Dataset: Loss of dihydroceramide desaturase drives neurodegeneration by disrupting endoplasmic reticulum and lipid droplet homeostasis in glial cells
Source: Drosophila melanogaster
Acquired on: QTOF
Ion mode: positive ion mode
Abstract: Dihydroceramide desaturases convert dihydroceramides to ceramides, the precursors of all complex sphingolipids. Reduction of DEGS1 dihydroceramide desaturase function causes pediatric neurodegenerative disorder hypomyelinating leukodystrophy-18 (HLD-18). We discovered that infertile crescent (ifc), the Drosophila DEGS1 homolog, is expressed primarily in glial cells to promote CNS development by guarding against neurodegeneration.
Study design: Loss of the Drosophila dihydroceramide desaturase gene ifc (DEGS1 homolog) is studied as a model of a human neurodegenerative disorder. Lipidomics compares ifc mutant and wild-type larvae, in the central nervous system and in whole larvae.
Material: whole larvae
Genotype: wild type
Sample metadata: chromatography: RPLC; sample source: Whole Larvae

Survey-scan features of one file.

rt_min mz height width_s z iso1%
1.08 1233.306 4.2e3 7 3 120
1.08 1175.391 4.1e3 7 - -
1.08 1549.742 4.1e3 5 - -
1.08 1334.487 4.0e3 4 - -
1.08 1326.560 3.9e3 3 - -
1.08 1242.839 3.9e3 6 - -
1.08 1054.112 3.7e3 6 - -
1.08 1264.892 3.7e3 5 - -
1.08 1397.319 3.6e3 5 - -
1.08 1123.586 3.4e3 6 - -
1.08 1244.623 3.3e3 6 3 117
1.08 1018.971 3.3e3 5 - -
1.08 1330.920 3.1e3 3 1 101
1.08 923.155 3.1e3 4 - -
1.08 280.264 3.1e3 19 - -
1.08 1553.068 2.9e3 3 - -
1.08 1549.909 2.9e3 3 - -
1.09 1161.934 9.2e3 9 1 66
1.09 1242.178 9.1e3 11 - -
1.09 1033.164 9.0e3 9 - -
1.09 1323.815 7.8e3 6 - -
1.09 1230.542 7.4e3 8 3 130
1.09 1176.615 7.0e3 5 3 111
1.09 1264.322 6.2e3 4 - -
1.09 1174.949 6.2e3 6 - -
1.09 1118.658 6.2e3 9 1 53
1.09 1323.691 6.0e3 6 2 107
1.09 1177.172 5.8e3 6 - -
1.09 1009.983 5.6e3 7 - -
1.09 1111.177 5.5e3 7 - -
1.09 1018.694 5.5e3 10 - -
1.09 1108.179 5.5e3 5 - -
1.09 1120.573 5.3e3 6 - -
1.09 1007.071 5.3e3 5 - -
1.09 1059.155 5.1e3 6 - -
1.09 1331.636 5.0e3 4 - -
1.09 1010.161 4.9e3 4 - -
1.09 1241.951 4.7e3 4 3 215
1.09 1158.429 4.6e3 11 2 89
1.09 1057.756 4.4e3 7 - -
1.09 1531.327 4.4e3 4 - -
1.09 1321.820 4.3e3 5 - -
1.09 1331.779 4.3e3 5 - -
1.09 1200.504 4.3e3 4 - -
1.09 1117.757 4.2e3 13 1 95
1.09 1549.073 3.8e3 4 2 137
1.09 1326.439 3.8e3 4 - -
1.09 1387.975 3.8e3 2 - -
1.09 1326.321 3.6e3 3 - -
1.09 1386.078 3.4e3 3 - -
1.09 1264.037 3.3e3 2 1 125
1.09 1334.632 3.2e3 3 - -
1.10 1110.780 1.0e4 6 - -
1.10 1230.640 9.8e3 8 1 31
1.10 1110.680 9.3e3 6 - -
1.10 1242.395 9.3e3 11 - -
1.10 1107.680 9.3e3 6 - -
1.10 1107.883 8.8e3 8 - -
1.10 1107.979 8.3e3 7 - -
1.10 1033.052 8.0e3 10 3 106
1.10 1176.727 7.4e3 7 3 110
1.10 1110.581 7.3e3 6 2 86
1.10 1264.462 7.0e3 9 - -
1.10 1107.578 6.5e3 7 2 107
1.10 1009.892 6.5e3 6 - -
1.10 1233.754 6.1e3 5 3 181
1.10 1059.354 6.0e3 6 - -
1.10 1007.344 5.9e3 4 - -
1.10 1175.285 5.8e3 3 - -
1.10 1007.164 5.7e3 7 - -
1.10 931.964 5.4e3 11 - -
1.10 1549.405 5.2e3 7 - -
1.10 1158.556 5.2e3 8 - -
1.10 1009.709 5.2e3 6 - -
1.10 296.258 5.1e3 22 - -
1.10 1114.157 5.0e3 5 - -
1.10 1264.177 5.0e3 11 - -
1.10 1059.051 4.9e3 7 2 68
1.10 1057.653 4.8e3 4 - -
1.10 1321.691 4.6e3 6 - -
1.10 1388.716 4.6e3 8 - -
1.10 1164.806 4.6e3 8 2 117
1.10 1009.802 4.5e3 7 - -
1.10 1384.597 4.5e3 5 - -
1.10 1200.377 4.5e3 6 - -
1.10 1110.478 4.3e3 6 2 206
1.10 1136.585 4.2e3 9 - -
1.10 1120.674 4.2e3 5 - -
1.10 1323.570 4.2e3 5 2 197
1.10 1200.249 4.0e3 4 - -
1.10 1058.961 3.9e3 4 2 116
1.10 1231.309 3.7e3 4 - -
1.10 1200.126 3.7e3 3 - -
1.10 1164.680 3.6e3 4 2 184
1.10 1384.351 3.6e3 5 - -
1.10 1165.429 3.5e3 5 - -
1.10 1010.255 3.5e3 4 - -
1.10 1174.727 3.4e3 4 3 202
1.10 1007.527 3.4e3 3 - -
1.10 1300.013 3.4e3 5 - -
